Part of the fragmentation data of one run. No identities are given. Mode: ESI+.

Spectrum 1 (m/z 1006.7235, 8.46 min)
116.9680 2
195.0356 28
264.2653 3
614.6194 4
632.6324 15
650.6408 3
794.6820 38
812.6932 18
1006.7178 100

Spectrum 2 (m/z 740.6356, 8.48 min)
439.3481 5
467.3721 80
551.5000 34
705.6194 3
740.6333 100

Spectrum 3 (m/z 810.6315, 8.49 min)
264.2682 6
390.2815 3
392.2932 8
419.3501 19
421.3659 6
612.6115 3
630.6111 13
669.6168 9
792.6673 27
810.6363 100

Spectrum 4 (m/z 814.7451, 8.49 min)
184.0740 19
264.2692 13
265.2723 13
266.2776 6
616.6303 15
632.6317 6
633.6360 13
634.6431 79
652.6566 88
796.6888 100

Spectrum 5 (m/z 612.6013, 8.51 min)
264.2686 69
310.3074 8
311.3096 10
313.2725 23
339.2905 12
577.5192 33
595.5245 8
595.5782 24
595.6064 6
612.6035 100

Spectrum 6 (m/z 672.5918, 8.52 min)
264.2675 10
293.2284 10
311.2386 21
385.2726 14
387.2863 22
389.3044 19
579.5366 7
637.5571 20
655.5645 54
672.6008 100

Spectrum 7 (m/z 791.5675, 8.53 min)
116.9675 5
184.0730 19
185.0764 5
195.0356 100
594.5814 5
606.5498 33
612.6041 4
791.5712 44

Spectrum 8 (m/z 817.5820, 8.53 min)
184.0730 100
185.0757 42
186.0775 16
635.6479 6
637.6561 10
653.6609 6
654.6639 9
655.6677 18
799.6946 10
815.0718 8

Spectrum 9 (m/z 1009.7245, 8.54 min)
184.0727 12
815.6974 100
1009.7260 24

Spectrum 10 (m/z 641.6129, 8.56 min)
339.2901 19
340.2939 21
341.3060 19
342.3097 22
606.5513 100
624.5643 6

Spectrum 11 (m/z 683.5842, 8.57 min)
383.3110 7
384.3160 11
385.3207 7
408.3178 10
409.3252 12
410.3256 14
411.3379 9
577.5080 9
578.5143 25
683.5868 100

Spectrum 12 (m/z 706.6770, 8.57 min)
59.0640 5
184.0750 5
263.2387 7
407.3156 57
409.3316 100
435.3479 84
573.4864 89
601.5153 55
689.5681 17
706.6693 21

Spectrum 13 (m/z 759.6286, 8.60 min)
184.0735 100
281.0517 15
339.2910 14
340.2909 15
367.3214 9
421.3265 11
504.1020 9
504.1208 9
618.5899 17
741.6196 10

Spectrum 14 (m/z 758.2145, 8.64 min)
184.0742 6
221.0851 3
281.0515 20
339.2888 4
341.0173 8
355.0693 7
415.0329 5
429.0929 12
503.1054 12
758.2202 100

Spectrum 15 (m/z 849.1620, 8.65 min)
184.0738 25
185.0761 8
186.0781 8
678.9979 4
819.6330 4
831.6558 5
841.6909 3
844.6718 6
845.6772 5
849.1631 100

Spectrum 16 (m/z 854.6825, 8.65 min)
184.0734 17
713.6400 100
815.6860 5
837.6760 5
838.6675 6
844.6724 20
845.6775 44
846.6802 38
847.6836 15

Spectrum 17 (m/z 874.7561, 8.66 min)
184.0739 7
659.6520 6
677.6592 9
689.6414 100
816.6944 18
839.7114 28
857.7210 18

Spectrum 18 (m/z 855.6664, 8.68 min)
184.0742 18
683.5939 8
714.6439 16
807.5823 14
844.6752 100
845.6722 4
855.6740 51

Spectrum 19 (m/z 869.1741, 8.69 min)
184.0736 52
683.5902 10
807.5831 10
809.5884 14
833.6000 10
844.6743 77
845.6765 74
866.6584 100
867.6567 87
869.1749 36

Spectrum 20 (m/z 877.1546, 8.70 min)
184.0735 5
504.3439 7
562.4204 3
691.6465 13
818.6640 14
818.7163 8
819.6672 6
841.7288 4
859.7333 3
877.1584 100

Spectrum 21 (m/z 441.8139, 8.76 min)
163.0156 5
293.1764 32
321.2092 100
339.2198 8
379.2885 14
407.3131 8
441.8183 28

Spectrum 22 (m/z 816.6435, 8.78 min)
184.0735 35
185.0764 6
675.6249 100

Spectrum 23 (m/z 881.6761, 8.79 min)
184.0735 16
740.6633 6
844.6723 15
845.6807 11
846.6967 7
866.6559 20
867.6655 12
870.6891 47
871.6929 8
881.6876 100

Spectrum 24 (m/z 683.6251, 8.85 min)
59.0634 26
383.3163 36
384.3196 48
409.3317 68
410.3356 100
411.3480 17
412.3512 30
549.4863 16
550.4908 74
578.5218 96

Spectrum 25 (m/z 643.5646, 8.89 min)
341.3027 53
342.3066 55
607.5622 20
608.5629 100
609.6014 10
609.9711 8
610.1804 12
610.3690 27
610.5574 9
626.5745 7

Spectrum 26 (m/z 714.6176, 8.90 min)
88.0772 5
267.2688 8
341.3054 17
409.3256 4
413.3260 9
607.5578 20
679.5816 100
714.6178 71

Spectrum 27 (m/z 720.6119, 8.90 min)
184.0736 4
407.3124 4
421.3294 22
423.3459 23
601.5185 29
605.5479 13
615.5299 3
647.5517 10
703.5961 3
720.6074 100

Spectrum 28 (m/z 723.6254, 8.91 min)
59.0632 13
323.2250 68
341.2377 10
379.2500 8
397.2601 4
663.5215 100
706.4923 8
723.6162 66

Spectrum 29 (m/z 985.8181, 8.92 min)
282.2777 72
310.3084 12
561.5224 7
589.5534 48
700.5231 16
791.6373 5
870.6887 13
968.7997 100
985.8206 13

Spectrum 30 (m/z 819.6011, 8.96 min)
116.9673 5
184.0730 11
195.0360 100

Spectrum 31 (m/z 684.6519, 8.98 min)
59.0632 98
383.3148 22
384.3179 39
385.3224 32
409.3298 24
410.3340 65
411.3351 52
578.5167 23
579.5228 100
607.5638 25

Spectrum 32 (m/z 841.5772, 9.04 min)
184.0731 100
217.0181 49
647.5572 82
656.5597 6
661.6677 5
816.6542 4
823.7087 25
837.6786 7
841.5895 69

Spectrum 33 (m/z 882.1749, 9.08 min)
184.0736 16
698.6072 6
822.6068 8
872.7067 65
873.7113 100
874.7127 47
882.1695 4

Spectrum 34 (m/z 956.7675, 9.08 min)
184.0729 8
898.7244 100
956.7664 36

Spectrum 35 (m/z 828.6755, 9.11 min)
184.0728 13
264.2707 4
630.6186 8
648.6273 9
666.6360 4
687.6245 17
713.6420 2
793.6860 2
810.6744 32
828.6774 100

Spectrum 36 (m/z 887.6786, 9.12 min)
184.0728 21
339.2894 27
425.3967 23
426.4005 30
590.4847 18
690.6438 100
708.6552 25
870.7170 18
872.6987 37
880.6764 25

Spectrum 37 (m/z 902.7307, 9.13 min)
184.0729 11
717.6705 5
844.6739 100
867.7376 15
902.7336 67

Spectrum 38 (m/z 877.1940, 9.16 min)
184.0732 100
185.0762 35
186.0779 25
691.6500 23
821.6000 14
858.6927 81
859.6958 70
872.7073 83
873.7098 88
877.1934 42

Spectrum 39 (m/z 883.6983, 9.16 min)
184.0733 12
711.6232 8
835.6140 14
872.7062 100
873.7051 5
883.6954 13

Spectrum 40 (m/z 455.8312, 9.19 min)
321.2097 100
339.2206 8
407.3194 18
455.8314 34

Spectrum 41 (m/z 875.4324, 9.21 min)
184.0739 100
185.0767 35
186.0783 20
690.6441 32
872.7063 5
872.9031 6

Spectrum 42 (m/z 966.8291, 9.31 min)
264.2673 9
530.5252 6
548.5370 12
948.8163 100
966.8250 42

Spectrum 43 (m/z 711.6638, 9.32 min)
59.0630 7
409.3292 32
410.3338 43
411.3440 53
412.3494 66
437.3596 47
438.3642 72
577.5178 17
578.5203 100
606.5486 63

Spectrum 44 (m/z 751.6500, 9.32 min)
59.0629 19
351.2562 3
479.4037 3
519.4519 2
548.4672 2
579.5242 3
610.5120 2
691.5612 4
708.4808 3
751.6520 100

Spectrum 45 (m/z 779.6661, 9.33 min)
59.0633 10
221.0462 6
473.3154 4
474.3293 10
726.6101 6
744.5775 3
744.6198 28
744.6732 4
762.6349 4
779.6703 100

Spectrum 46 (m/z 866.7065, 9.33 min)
549.4841 61
551.5023 23
575.5020 100
577.5121 91
579.5273 8
593.5123 18
683.5876 17
807.5826 32
831.7357 46
849.7472 32

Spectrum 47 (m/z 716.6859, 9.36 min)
59.0624 32
339.2874 10
397.3633 7
575.4995 13
575.5296 5
601.5079 6
609.2344 3
661.6205 5
699.5906 3
716.6882 100

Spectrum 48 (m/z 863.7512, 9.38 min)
563.4647 8
564.4676 15
575.5004 8
576.5023 18
589.4796 9
590.4841 21
591.4947 8
592.4952 17
846.7231 15
863.7490 100

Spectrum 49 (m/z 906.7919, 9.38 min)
59.0627 3
575.5013 3
588.5046 3
589.4979 8
603.5276 3
615.5068 2
848.6828 4
848.7136 4
871.7672 26
906.7809 100

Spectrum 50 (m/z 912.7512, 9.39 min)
184.0717 5
599.5013 7
601.5176 10
613.4788 16
615.4956 14
853.5825 5
877.7375 5
894.7690 5
895.7374 23
912.7454 100

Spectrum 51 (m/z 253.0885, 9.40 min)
59.0635 42
116.9686 76
134.9794 6
195.0373 100
253.0899 9

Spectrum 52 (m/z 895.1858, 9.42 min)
146.9827 13
576.5018 11
577.5105 12
689.6381 30
711.6245 72
712.6273 35
835.6145 100
836.6185 59
859.7621 15
895.1946 43

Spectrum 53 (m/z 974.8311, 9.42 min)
100.1141 2
264.2679 2
467.3703 2
468.3758 2
469.3793 3
872.7041 2
875.7153 4
892.6706 2
914.6796 2
974.8291 100

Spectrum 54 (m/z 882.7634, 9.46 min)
184.0739 45
551.5005 13
608.5011 11
609.4966 13
823.6066 16
870.6907 35
872.7053 73
873.7099 98
874.7125 100
875.7067 38

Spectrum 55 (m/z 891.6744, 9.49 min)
575.5010 23
576.5046 47
591.4949 54
592.5013 100
604.5361 34
618.5182 34
620.5311 46
873.7083 23
874.7396 37
891.6765 43

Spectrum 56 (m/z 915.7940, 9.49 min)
195.0358 23
601.5198 13
602.5193 28
604.5408 20
615.4958 36
616.4985 78
617.5106 20
618.5154 35
880.7395 13
898.7529 100

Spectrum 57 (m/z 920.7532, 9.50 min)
601.5172 13
602.5206 41
603.5245 57
604.5366 19
605.5378 20
737.6420 11
861.6287 16
867.7631 6
885.7773 100
903.7852 15

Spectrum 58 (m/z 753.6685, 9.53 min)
59.0632 11
133.0849 4
340.3657 2
361.2712 3
508.3578 2
570.5187 2
612.5416 5
624.6207 2
710.5107 4
753.6712 100

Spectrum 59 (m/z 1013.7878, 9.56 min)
313.2735 12
401.2883 22
402.2911 13
427.3041 59
428.3073 43
552.5042 13
612.5924 14
613.5925 19
819.6400 100
995.8549 21

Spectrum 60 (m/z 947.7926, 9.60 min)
59.0626 30
339.2872 11
600.5071 15
602.5197 19
604.5413 21
632.5576 14
648.5626 32
889.7284 100
912.7961 90
930.8145 61

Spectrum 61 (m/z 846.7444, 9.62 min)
100.1129 33
184.0734 91
185.0764 10
186.0780 5
661.6089 100
788.6086 15
843.9602 6

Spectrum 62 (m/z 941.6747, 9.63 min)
116.9685 5
195.0359 100
941.6693 70

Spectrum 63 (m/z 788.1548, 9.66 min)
184.0738 100
339.2874 10
425.4009 12
515.4100 4
517.4200 6
521.4512 5
575.4973 6
603.5309 29
689.6384 13

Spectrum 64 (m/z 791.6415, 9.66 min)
492.4115 34
493.4240 37
494.4266 55
519.4386 70
520.4413 100
546.4582 29
547.4703 38
548.4728 73
574.4898 48
576.5041 27

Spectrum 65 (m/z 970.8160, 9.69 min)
195.0359 10
196.0411 4
285.2411 6
313.2744 10
427.3027 4
509.4919 19
527.4995 10
535.5077 7
537.5229 7
970.8170 100

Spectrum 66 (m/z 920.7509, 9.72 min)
465.3530 7
493.3852 8
575.4999 26
603.5302 58
757.6265 7
764.6315 8
775.6642 11
885.7846 16
903.7844 8
920.7487 100

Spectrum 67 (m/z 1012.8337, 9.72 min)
313.2732 15
339.2891 2
409.2946 2
427.3013 4
429.3227 2
549.4832 4
551.4987 16
577.5143 4
818.6497 2
1012.8293 100

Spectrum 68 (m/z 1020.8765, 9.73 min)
195.0353 20
264.2674 9
558.5563 4
576.5666 13
602.5837 7
604.5949 5
1002.8621 97
1020.8725 100

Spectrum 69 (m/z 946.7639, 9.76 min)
491.3716 14
493.3862 12
501.3919 7
503.4062 7
601.5153 26
761.6467 7
783.6439 10
790.6503 8
801.6797 14
946.7665 100

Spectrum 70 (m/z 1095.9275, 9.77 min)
184.0730 6
900.7353 13
901.7387 100
1078.9091 8

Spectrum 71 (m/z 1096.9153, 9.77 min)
184.0732 4
394.4030 3
612.6024 3
630.6139 7
901.7382 16
902.7412 58
1020.8736 3
1078.8966 40
1079.9098 8
1096.9049 100

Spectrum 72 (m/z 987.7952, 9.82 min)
59.0622 2
184.0721 1
195.0349 1
237.0818 4
238.0845 1
888.7277 2
900.7362 20
927.6453 1
929.7687 1
987.7849 100

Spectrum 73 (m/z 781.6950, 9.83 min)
59.0627 5
467.4091 10
493.4236 23
495.4391 20
521.4534 23
523.4728 8
549.4889 19
577.5254 4
746.6100 4
781.6930 100

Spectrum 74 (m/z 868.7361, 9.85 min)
261.2210 17
337.2737 8
569.4539 13
571.4664 96
573.4817 94
597.4820 100
599.4982 37
833.6964 20
851.7034 92
868.7282 85

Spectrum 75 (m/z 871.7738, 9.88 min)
184.0726 20
572.4717 22
573.4808 61
574.4877 100
575.4913 30
576.4929 25
599.4948 43
600.4988 63
602.5135 15
854.7222 100

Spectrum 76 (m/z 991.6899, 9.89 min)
217.0199 7
547.4634 4
797.6591 100
819.7154 6
991.6818 26

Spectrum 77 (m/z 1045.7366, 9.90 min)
116.9685 4
195.0356 100
823.6854 5
1045.7402 79

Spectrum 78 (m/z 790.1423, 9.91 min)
184.0730 100
185.0740 15
519.4352 21
523.4721 15
604.5406 14
605.5490 87

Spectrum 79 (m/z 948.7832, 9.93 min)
491.3701 9
493.3862 17
503.4072 7
505.4235 3
507.3647 5
509.3811 3
601.5153 14
603.5310 17
803.6915 6
948.7794 100

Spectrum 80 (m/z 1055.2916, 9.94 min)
253.0879 7
264.2686 12
355.0695 9
429.0889 9
604.5972 10
782.6542 6
1030.8842 20
1030.9208 11
1036.8989 20
1055.2949 100

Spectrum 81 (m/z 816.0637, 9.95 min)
184.0734 100
797.6701 4

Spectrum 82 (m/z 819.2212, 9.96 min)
519.4403 20
521.4548 43
522.4587 12
545.4550 15
547.4690 100
548.4733 35
573.4857 39
574.4896 13
575.5007 25
576.5049 8

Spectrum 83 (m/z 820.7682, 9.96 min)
521.4498 33
522.4578 41
523.4614 39
547.4677 50
548.4725 94
549.4750 100
574.4891 36
575.4927 50
576.5044 24
577.5070 30

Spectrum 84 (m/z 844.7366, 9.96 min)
263.2357 14
311.2570 12
545.4506 38
547.4645 94
573.4800 100
599.4973 29
601.5125 37
809.6942 13
827.7015 60
844.7262 43

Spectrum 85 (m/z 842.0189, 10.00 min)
184.0746 77
543.4437 32
547.4782 19
569.4498 16
571.4819 22
573.4849 22
575.5040 100
824.7282 15
827.7195 30
842.0305 17

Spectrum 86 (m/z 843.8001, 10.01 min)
184.0735 36
545.4538 26
546.4566 24
547.4686 62
571.4709 20
572.4764 35
573.4857 85
575.5029 54
576.5022 100
827.7087 23

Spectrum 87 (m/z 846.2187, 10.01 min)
546.4584 12
547.4698 32
548.4728 58
549.4811 13
572.4744 12
573.4857 49
574.4883 100
575.4944 17
600.5049 14
828.7125 19

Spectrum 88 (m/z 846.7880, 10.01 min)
546.4589 19
547.4676 42
548.4732 67
549.4769 69
551.4930 19
573.4830 54
574.4883 95
575.4911 100
601.5099 27
829.7158 51

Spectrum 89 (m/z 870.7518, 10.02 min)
263.2358 13
337.2729 9
571.4664 42
573.4809 100
575.4953 36
599.4967 93
601.5087 18
835.7116 18
853.7173 85
870.7427 47

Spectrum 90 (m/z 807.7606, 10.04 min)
508.4432 20
522.4600 31
534.4603 31
535.4715 51
536.4748 100
547.4695 26
548.4744 60
550.4908 21
561.4859 21
562.4908 48

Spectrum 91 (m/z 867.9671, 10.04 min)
523.4819 30
552.5184 14
569.4509 24
573.4779 16
594.4973 16
597.4845 33
601.5144 19
837.6942 100
850.7236 23
850.7599 20

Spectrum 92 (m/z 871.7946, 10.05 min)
571.4674 37
572.4703 54
573.4802 82
574.4835 100
575.4974 43
576.4999 54
598.4869 29
599.4966 72
600.4992 94
854.7208 98

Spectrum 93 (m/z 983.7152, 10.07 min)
116.9688 4
184.0724 7
195.0355 73
788.6087 5
789.6118 52
901.7200 100
983.7150 82

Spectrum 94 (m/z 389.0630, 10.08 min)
116.9687 30
134.9788 5
195.0366 100
371.0561 16
389.0670 4

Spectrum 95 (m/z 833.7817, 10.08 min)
534.4597 21
535.4720 29
536.4741 50
547.4702 25
548.4751 46
561.4874 52
562.4896 100
573.4865 21
574.4908 46
576.5052 25

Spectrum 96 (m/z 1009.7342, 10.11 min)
116.9700 5
184.0754 5
195.0366 91
815.6453 8
815.6995 18
815.7338 7
851.6906 7
851.7200 8
1009.7356 100

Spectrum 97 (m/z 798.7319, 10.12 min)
522.4582 6
523.4622 13
524.4639 17
525.4735 16
526.4796 11
527.4839 5
551.4907 10
552.4955 13
553.4999 10
798.7262 100

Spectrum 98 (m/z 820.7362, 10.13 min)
521.4503 75
523.4686 30
547.4655 81
549.4809 100
551.0209 9
575.4964 74
577.5131 27
603.5309 16
803.7068 19
820.7279 36

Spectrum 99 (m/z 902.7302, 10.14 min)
83.0871 2
100.1133 27
184.0730 14
185.0763 3
576.5009 1
844.6752 2
899.8726 2
902.7352 100

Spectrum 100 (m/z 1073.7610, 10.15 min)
116.9689 6
195.0355 100
879.7350 7
1073.7764 83

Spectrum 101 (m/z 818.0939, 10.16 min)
184.0739 94
185.0785 18
519.4470 6
521.4786 18
545.4558 15
547.4689 100
573.4773 19
575.5029 9
577.5428 9
801.7110 7

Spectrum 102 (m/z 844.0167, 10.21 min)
184.0737 100
185.0761 6
545.4661 5
547.4664 19
549.4852 6
573.4880 30
575.5203 4
577.5119 5
827.7158 6

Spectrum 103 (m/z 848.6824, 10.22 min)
548.4734 47
549.4786 60
550.4887 55
551.4919 55
574.4888 58
575.4944 85
576.5034 95
577.5064 100
603.5235 22
831.7310 25

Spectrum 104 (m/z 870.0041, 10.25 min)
184.0737 100
535.4722 78
537.4793 29
549.4864 55
563.5056 26
571.4709 25
572.4765 28
574.5118 37
599.5074 24
834.7852 45

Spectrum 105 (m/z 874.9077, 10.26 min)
573.4871 34
574.4891 84
575.4939 100
576.5036 96
577.5070 99
600.5055 49
601.5110 73
602.5201 81
603.5229 90
857.7468 76

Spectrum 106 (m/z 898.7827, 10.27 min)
263.2375 12
337.2744 8
339.2897 9
599.4976 92
601.5128 100
603.1237 8
603.5268 29
863.7440 16
881.7502 93
898.7757 60

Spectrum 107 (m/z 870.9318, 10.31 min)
184.0735 36
549.4851 5
571.4696 22
573.4843 100
575.5002 30
597.4860 12
599.5004 67
601.5170 9
603.5309 9
853.7234 39

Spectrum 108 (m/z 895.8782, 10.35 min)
88.0763 25
184.0734 19
573.4767 27
587.5035 89
589.5132 100
599.5010 15
601.5164 96
615.5223 25
712.6253 34
836.6173 64

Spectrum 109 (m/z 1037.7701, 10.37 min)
195.0364 100
550.4809 7
853.7184 17
855.7200 5
855.7460 5
879.7277 31
879.7684 7
1037.7727 62

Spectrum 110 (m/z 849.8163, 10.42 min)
549.4856 54
550.4885 75
551.5017 23
552.5048 38
575.5001 71
576.5031 100
577.5158 48
578.5182 75
604.5366 20
832.7433 10

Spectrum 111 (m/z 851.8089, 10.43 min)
550.4869 35
551.4917 55
552.4974 50
553.5081 20
554.5089 15
576.5036 50
577.5087 96
578.5123 100
579.5226 49
580.5267 40

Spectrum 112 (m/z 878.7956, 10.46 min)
576.5025 7
577.5062 17
578.5106 25
579.5151 21
580.5237 10
603.5211 8
604.5250 14
605.5314 14
606.5402 7
878.7923 100

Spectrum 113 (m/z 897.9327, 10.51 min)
575.5010 45
589.5146 100
591.5298 60
598.4897 22
599.5043 24
600.5062 53
601.5185 62
603.5356 93
617.5538 47
880.7452 22

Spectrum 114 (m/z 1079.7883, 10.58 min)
116.9684 6
184.0724 5
195.0361 100

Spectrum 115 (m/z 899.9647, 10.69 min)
184.0738 14
599.5028 35
600.5049 67
601.5178 64
602.5226 100
603.5330 14
604.5325 11
864.7587 4
882.7610 48

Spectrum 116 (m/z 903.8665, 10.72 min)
265.2525 8
576.5042 8
601.5159 20
602.5189 33
603.5276 88
604.5312 100
605.5522 25
606.1448 10
606.5455 28
886.7875 34

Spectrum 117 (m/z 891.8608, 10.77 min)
576.5064 22
577.5177 36
578.5200 55
590.5212 18
591.5314 75
592.5345 100
603.5327 41
604.5359 66
617.5479 37
618.5518 63

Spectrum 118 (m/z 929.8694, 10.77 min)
600.5057 8
601.5173 44
602.5209 73
603.5332 16
604.5360 27
629.5481 57
630.5511 100
631.5647 39
632.5678 73
912.8072 40

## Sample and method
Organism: Mus musculus
Sample: strain: BKS (C57BLKS/J); genotype: db/+ heterozygote; treatment: control diet; method: QTOF positive mode; time: 36 weeks of age; material: sciatic nerve
Data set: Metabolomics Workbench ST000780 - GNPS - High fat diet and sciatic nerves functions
